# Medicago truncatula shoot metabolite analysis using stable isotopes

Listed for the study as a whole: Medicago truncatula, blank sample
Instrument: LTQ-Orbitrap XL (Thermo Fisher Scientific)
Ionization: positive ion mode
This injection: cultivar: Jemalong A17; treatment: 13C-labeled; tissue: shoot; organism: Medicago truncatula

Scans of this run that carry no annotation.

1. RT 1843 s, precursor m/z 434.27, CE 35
- Strong (>20%): 144.10 145.18 146.15 254.22 255.12 289.17 290.12 291.13 353.22 371.16

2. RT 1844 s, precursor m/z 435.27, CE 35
- Strong (>20%): 144.21 145.10 146.18 255.09 256.06 257.06 290.09 291.18 292.11 390.35

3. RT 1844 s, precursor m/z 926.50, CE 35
- Weak (<20%): 275.31 323.29 505.10 616.42 883.51
- Strong (>20%): 545.28 615.23 633.19 634.21 882.41

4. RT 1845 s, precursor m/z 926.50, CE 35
- Weak (<20%): 275.30 616.39 840.56 882.59 884.63
- Strong (>20%): 545.30 615.13 633.25 634.29 883.57

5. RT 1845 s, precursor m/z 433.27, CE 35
- Strong (>20%): 143.22 144.19 145.09 254.02 255.00 256.06 289.13 290.07 291.16 370.18

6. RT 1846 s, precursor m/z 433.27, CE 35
- Strong (>20%): 144.23 145.14 146.17 254.16 255.07 256.06 290.11 291.10 353.22 371.20

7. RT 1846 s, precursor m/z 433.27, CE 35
- Strong (>20%): 144.15 145.19 254.10 255.10 256.06 289.16 290.22 291.19 353.30 371.26

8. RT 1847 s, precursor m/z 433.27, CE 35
- Strong (>20%): 143.09 144.09 145.10 254.03 255.10 256.16 289.15 290.20 291.16 370.20

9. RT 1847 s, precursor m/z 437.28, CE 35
- Strong (>20%): 145.24 146.17 147.17 256.24 257.06 291.21 292.16 293.18 392.33 393.31

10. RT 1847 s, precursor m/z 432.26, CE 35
- Strong (>20%): 143.13 144.19 253.02 253.99 255.00 288.13 289.10 290.18 351.29 369.19

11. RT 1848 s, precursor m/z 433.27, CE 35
- Strong (>20%): 144.14 145.16 146.10 255.01 256.04 290.14 291.12 353.26 371.12 389.09

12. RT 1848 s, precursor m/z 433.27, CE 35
- Strong (>20%): 144.21 145.14 146.18 255.12 256.09 290.11 291.18 353.22 371.33 389.27

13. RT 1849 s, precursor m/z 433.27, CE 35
- Strong (>20%): 144.10 145.24 254.08 254.98 289.05 290.18 291.17 352.27 370.25 415.14

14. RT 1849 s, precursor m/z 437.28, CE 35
- Strong (>20%): 146.13 147.28 239.20 256.03 257.04 291.16 292.16 293.24 392.33 419.20

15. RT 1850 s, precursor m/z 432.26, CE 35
- Weak (<20%): 143.23 144.18 253.35 254.16 255.23 289.15 387.08 414.32
- Strong (>20%): 351.20 369.13

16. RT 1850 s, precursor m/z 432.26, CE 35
- Strong (>20%): 144.24 145.20 254.07 255.02 289.17 290.25 353.22 370.26 371.22 389.17

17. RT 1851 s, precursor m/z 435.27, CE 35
- Strong (>20%): 145.18 146.16 254.99 255.99 290.15 291.18 354.22 372.29 389.15 390.28

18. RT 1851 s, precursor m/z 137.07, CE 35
- Weak (<20%): 81.10 91.10 95.14 108.98 118.98 119.99
- Strong (>20%): 89.94

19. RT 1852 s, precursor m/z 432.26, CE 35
- Weak (<20%): 387.65
- Strong (>20%): 144.23 145.31 254.25 255.09 289.17 290.12 352.31 369.99 415.29

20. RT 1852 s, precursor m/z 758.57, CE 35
- Strong (>20%): 289.08 502.68 600.52 601.45 627.08 695.29 712.13 713.41 714.36 740.70

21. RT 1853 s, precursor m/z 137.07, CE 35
- Weak (<20%): 81.07 91.04 95.00 108.11 109.07 117.97 118.99 119.96
- Strong (>20%): 88.99 90.00

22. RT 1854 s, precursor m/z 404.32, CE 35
- Weak (<20%): 238.98 257.07 301.04 323.13 361.15 369.14 386.43 387.23
- Strong (>20%): 341.18 359.07

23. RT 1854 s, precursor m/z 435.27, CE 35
- Strong (>20%): 145.20 146.17 256.02 289.16 354.18 371.11 372.14 389.05 390.29 417.48

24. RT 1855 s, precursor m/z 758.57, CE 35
- Strong (>20%): 546.20 547.35 599.49 600.53 711.24 712.18 713.43 714.54 739.37 740.45

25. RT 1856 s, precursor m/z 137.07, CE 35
- Weak (<20%): 81.11 91.00 94.99 109.11 118.94 119.99
- Strong (>20%): 89.97

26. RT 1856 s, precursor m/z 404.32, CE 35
- Weak (<20%): 151.03 239.17 256.33 305.07 323.33 369.17
- Strong (>20%): 257.22 341.25 359.15 386.77

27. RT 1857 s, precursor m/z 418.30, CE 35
- Weak (<20%): 317.02 319.38 350.96 372.52 373.26 400.24 401.26
- Strong (>20%): 337.36 355.23

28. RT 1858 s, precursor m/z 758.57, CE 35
- Strong (>20%): 545.92 546.86 599.42 600.52 711.49 713.42 714.56 715.54 739.63 740.57

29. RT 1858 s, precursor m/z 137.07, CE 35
- Weak (<20%): 81.01 91.04 94.99 109.10 118.89 120.10
- Strong (>20%): 90.05

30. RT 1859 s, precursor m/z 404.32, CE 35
- Weak (<20%): 151.02 239.01 323.11 369.28 386.09
- Strong (>20%): 256.53 257.20 341.18 359.26 386.84

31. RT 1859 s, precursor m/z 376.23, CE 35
- Weak (<20%): 153.05 294.48 295.30 329.93 359.13
- Strong (>20%): 308.00 312.47 313.28 331.04 358.18

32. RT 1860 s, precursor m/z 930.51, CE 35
- Weak (<20%): 439.42 602.61 631.52
- Strong (>20%): 457.20 503.04 567.25 603.22 612.76 649.02 780.90

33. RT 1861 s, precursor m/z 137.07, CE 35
- Weak (<20%): 80.98 90.97 95.05 109.10 118.96 119.99
- Strong (>20%): 89.97

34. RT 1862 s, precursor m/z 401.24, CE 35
- Weak (<20%): 238.24 255.28 329.06 339.49 340.31 357.11 358.17 386.07
- Strong (>20%): 256.04 385.40

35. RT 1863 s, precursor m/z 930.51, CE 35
- Weak (<20%): 411.02 631.48
- Strong (>20%): 456.66 457.36 503.22 567.11 603.02 612.62 649.08 780.75

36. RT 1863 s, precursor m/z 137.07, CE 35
- Weak (<20%): 80.97 91.01 94.98 109.13 118.96 120.05
- Strong (>20%): 89.96

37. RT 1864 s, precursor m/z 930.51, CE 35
- Strong (>20%): 330.31 457.93 615.00 645.45 646.25 743.72 781.13 885.35 886.56 895.47

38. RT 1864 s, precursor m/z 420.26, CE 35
- Weak (<20%): 123.11 337.59 338.54 339.37 355.59 374.13 375.11 378.41 402.35
- Strong (>20%): 357.20

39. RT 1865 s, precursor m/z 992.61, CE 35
- Strong (>20%): 433.92 462.68 479.45 609.86 790.34 791.72 827.85 904.06 932.55 949.33

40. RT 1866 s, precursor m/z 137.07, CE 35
- Weak (<20%): 81.07 91.03 95.03 109.09 119.00 120.10
- Strong (>20%): 89.99

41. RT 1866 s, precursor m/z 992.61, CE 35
- Strong (>20%): 478.67 525.55 627.44 658.34 789.54 790.27 947.14 948.58 949.49 975.37

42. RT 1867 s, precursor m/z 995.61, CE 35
- Strong (>20%): 461.40 480.31 499.51 571.61 628.62 791.40 793.36 950.56 951.64 977.56

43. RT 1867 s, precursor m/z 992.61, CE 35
- Strong (>20%): 625.44 626.27 627.25 628.22 788.51 789.47 790.39 791.31 792.34 808.09

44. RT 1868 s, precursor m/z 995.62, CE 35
- Weak (<20%): 310.33 479.41 628.00 629.36 828.28
- Strong (>20%): 627.18 791.26 792.27 950.72 977.30

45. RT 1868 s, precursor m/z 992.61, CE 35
- Strong (>20%): 420.62 460.30 477.09 479.42 608.58 626.06 627.26 628.46 789.51 791.53

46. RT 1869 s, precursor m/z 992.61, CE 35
- Strong (>20%): 450.42 477.46 590.70 594.23 596.69 610.41 626.16 788.30 789.31 947.64

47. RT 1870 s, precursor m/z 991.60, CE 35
- Strong (>20%): 478.41 625.27 626.21 627.20 628.24 788.46 789.38 790.30 791.34 807.11

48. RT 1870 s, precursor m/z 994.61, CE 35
- Strong (>20%): 479.66 627.38 628.34 790.45 791.47 792.46 947.94 949.50 950.42 976.52

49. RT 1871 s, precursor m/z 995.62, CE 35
- Strong (>20%): 628.23 791.66 792.56 939.42 948.79 950.01 950.65 951.53 971.66 977.55

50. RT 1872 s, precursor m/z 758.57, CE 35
- Weak (<20%): 581.25 721.00 739.39 741.40
- Strong (>20%): 599.49 600.47 711.17 712.16 713.27 740.43

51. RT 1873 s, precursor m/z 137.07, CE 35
- Weak (<20%): 81.00 91.02 95.04 109.10 119.04 120.09
- Strong (>20%): 89.99

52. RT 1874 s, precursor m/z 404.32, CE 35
- Weak (<20%): 123.11 305.27 323.33 358.44 362.10 369.10 386.08 387.04
- Strong (>20%): 341.18 359.27

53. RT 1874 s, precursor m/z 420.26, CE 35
- Weak (<20%): 169.03 290.09 356.12 373.96 375.06 384.92 402.21 403.28
- Strong (>20%): 339.28 357.19

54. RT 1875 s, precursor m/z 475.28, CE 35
- Weak (<20%): 333.15 352.15
- Strong (>20%): 255.01 255.99 309.61 310.94 334.19 368.20 368.87 369.81

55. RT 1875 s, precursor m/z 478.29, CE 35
- Weak (<20%): 256.14 311.07 353.25
- Strong (>20%): 239.06 257.11 290.20 311.94 335.17 370.16 370.97

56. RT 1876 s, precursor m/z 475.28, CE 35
- Weak (<20%): 253.96 288.06
- Strong (>20%): 237.08 255.07 309.13 309.98 333.17 351.04 368.15 368.98

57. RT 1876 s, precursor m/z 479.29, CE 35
- Weak (<20%): 313.14
- Strong (>20%): 240.18 258.11 291.20 312.19 336.22 354.13 370.89 371.95 421.28

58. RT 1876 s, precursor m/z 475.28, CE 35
- Weak (<20%): 253.27 308.11 349.62 350.25
- Strong (>20%): 236.11 254.12 309.03 332.14 367.46 368.11

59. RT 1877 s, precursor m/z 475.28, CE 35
- Weak (<20%): 237.08 238.14 255.25 350.99
- Strong (>20%): 256.07 309.97 310.95 334.12 368.84 369.82

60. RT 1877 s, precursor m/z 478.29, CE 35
- Weak (<20%): 239.03 255.99 311.05 353.07
- Strong (>20%): 257.06 290.20 311.93 335.19 370.03 370.91

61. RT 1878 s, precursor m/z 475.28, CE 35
- Weak (<20%): 254.05 309.12 332.58 351.07
- Strong (>20%): 237.06 255.13 309.92 333.29 368.07 368.92

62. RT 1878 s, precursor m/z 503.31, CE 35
- Weak (<20%): 416.15
- Strong (>20%): 254.95 298.18 299.22 309.26 310.05 310.95 316.21 317.12 417.17

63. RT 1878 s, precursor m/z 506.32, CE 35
- Weak (<20%): 255.02 256.01 418.17
- Strong (>20%): 299.21 310.14 310.93 311.89 317.06 318.20 417.17

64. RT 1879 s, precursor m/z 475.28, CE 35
- Weak (<20%): 237.07 238.09 309.33
- Strong (>20%): 255.03 256.05 310.09 310.93 334.06 368.87 369.86

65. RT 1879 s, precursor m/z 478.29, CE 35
- Weak (<20%): 239.18 255.99 290.09 353.08 420.39
- Strong (>20%): 257.08 311.86 335.19 369.89 370.84

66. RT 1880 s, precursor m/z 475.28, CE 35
- Weak (<20%): 254.22 288.07 309.13
- Strong (>20%): 237.12 255.12 309.99 333.13 351.12 368.15 368.95

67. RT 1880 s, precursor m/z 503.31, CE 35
- Weak (<20%): 417.31
- Strong (>20%): 254.91 298.08 299.16 309.10 309.96 311.00 316.11 317.09 416.19

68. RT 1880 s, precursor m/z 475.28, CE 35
- Weak (<20%): 236.09 252.99 287.22 308.34 350.21
- Strong (>20%): 254.07 309.03 332.11 367.40 368.06

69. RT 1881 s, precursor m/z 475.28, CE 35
- Weak (<20%): 309.23 352.11
- Strong (>20%): 254.98 256.03 310.09 310.96 334.10 368.13 368.96 369.89

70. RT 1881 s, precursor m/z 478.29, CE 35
- Weak (<20%): 256.17 311.06 353.11
- Strong (>20%): 239.08 257.05 290.17 311.95 335.27 369.87 370.83

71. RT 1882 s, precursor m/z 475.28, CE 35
- Weak (<20%): 253.99 288.24 309.10
- Strong (>20%): 237.09 254.97 309.99 333.15 351.14 368.10 368.95

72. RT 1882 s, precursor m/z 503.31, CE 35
- Weak (<20%): 416.39
- Strong (>20%): 255.05 298.11 299.09 309.19 310.03 311.04 316.12 317.13 417.26

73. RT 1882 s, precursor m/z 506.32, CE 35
- Strong (>20%): 255.04 255.99 299.17 300.10 310.09 310.96 311.89 317.18 318.15 418.12

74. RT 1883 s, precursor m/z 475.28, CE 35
- Weak (<20%): 237.05 309.31 333.09 351.38
- Strong (>20%): 255.10 256.08 310.18 334.23 368.82 369.82

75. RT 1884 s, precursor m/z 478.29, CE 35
- Weak (<20%): 256.05 311.13 353.09
- Strong (>20%): 239.22 256.98 290.14 311.90 335.16 369.91 370.93

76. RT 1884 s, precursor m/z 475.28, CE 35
- Weak (<20%): 253.94 308.53 350.99
- Strong (>20%): 237.05 255.09 309.26 309.97 333.16 367.93 368.85

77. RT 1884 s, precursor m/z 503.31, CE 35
- Strong (>20%): 255.06 298.44 299.16 309.43 310.23 311.07 316.08 317.19 318.35 417.21

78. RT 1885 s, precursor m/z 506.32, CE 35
- Strong (>20%): 256.03 299.12 300.23 310.32 311.24 312.05 317.03 318.07 418.16 443.21

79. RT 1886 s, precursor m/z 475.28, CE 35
- Weak (<20%): 332.98 351.24
- Strong (>20%): 255.09 256.12 310.01 310.97 334.09 367.96 368.92 369.88

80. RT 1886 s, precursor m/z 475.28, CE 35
- Weak (<20%): 288.17 309.05 351.19 368.28 413.03
- Strong (>20%): 237.14 255.12 309.99 332.92 368.97

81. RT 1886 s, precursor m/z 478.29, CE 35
- Weak (<20%): 239.19 311.26 420.28
- Strong (>20%): 257.10 290.22 312.11 335.21 353.17 370.15 371.01

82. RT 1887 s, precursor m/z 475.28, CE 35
- Weak (<20%): 252.82 349.75 429.15
- Strong (>20%): 236.14 254.05 308.64 332.13 367.31 368.05 457.34

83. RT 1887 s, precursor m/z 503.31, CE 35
- Strong (>20%): 299.07 310.25 311.08 316.09 317.17 417.19 459.13 460.38 486.36 487.36

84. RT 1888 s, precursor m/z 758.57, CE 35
- Weak (<20%): 693.92 695.44 714.52 721.58
- Strong (>20%): 599.48 600.53 711.31 712.34 713.40 738.75

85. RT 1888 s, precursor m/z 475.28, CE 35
- Weak (<20%): 289.13 368.79 419.32 459.35
- Strong (>20%): 238.02 256.03 311.10 334.10 352.08 369.88

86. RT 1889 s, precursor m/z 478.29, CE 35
- Weak (<20%): 239.00 420.21
- Strong (>20%): 257.12 290.14 311.15 312.01 335.22 353.21 370.73 460.36

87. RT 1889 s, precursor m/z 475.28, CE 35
- Strong (>20%): 255.13 288.24 309.99 333.19 351.26 368.41 369.05 413.21 431.15 458.31

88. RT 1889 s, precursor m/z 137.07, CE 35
- Weak (<20%): 81.02 91.10 95.00 109.00 118.92 119.97
- Strong (>20%): 90.03

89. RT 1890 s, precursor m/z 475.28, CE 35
- Strong (>20%): 255.08 256.06 309.34 310.12 310.98 334.17 351.25 352.10 368.89 369.84

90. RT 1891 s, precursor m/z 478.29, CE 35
- Strong (>20%): 239.14 257.06 290.16 311.41 312.03 334.91 353.01 370.20 370.98 420.31

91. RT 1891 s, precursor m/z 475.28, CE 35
- Strong (>20%): 236.93 255.13 288.20 309.26 310.00 333.17 350.27 351.12 368.28 368.93

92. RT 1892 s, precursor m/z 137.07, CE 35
- Weak (<20%): 81.07 91.03 94.97 109.09 118.84 120.08
- Strong (>20%): 89.96

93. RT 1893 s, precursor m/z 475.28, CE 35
- Strong (>20%): 255.09 256.08 309.29 310.21 311.05 334.13 351.11 352.09 368.87 369.85

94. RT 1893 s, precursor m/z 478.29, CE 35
- Strong (>20%): 239.00 257.15 290.18 311.09 311.93 335.17 352.07 353.16 370.05 370.90

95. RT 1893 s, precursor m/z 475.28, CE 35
- Weak (<20%): 254.14 288.05
- Strong (>20%): 237.11 255.09 309.28 310.05 332.98 351.02 368.40 369.02

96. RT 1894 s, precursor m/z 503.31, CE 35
- Weak (<20%): 254.96 372.97 416.22
- Strong (>20%): 298.14 299.25 309.96 311.02 316.15 317.19 417.28

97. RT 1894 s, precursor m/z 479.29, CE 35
- Strong (>20%): 258.09 291.10 312.18 312.98 336.14 353.28 354.19 370.86 371.85 421.36

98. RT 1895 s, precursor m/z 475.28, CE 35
- Strong (>20%): 237.05 256.07 309.04 310.02 310.94 334.19 351.06 352.08 368.93 369.96

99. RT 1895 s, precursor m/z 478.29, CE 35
- Strong (>20%): 239.15 257.15 290.07 311.08 311.92 335.19 352.27 353.23 369.92 370.87

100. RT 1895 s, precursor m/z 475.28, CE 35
- Strong (>20%): 237.04 255.12 288.14 309.11 309.86 333.19 350.25 351.08 368.04 368.98
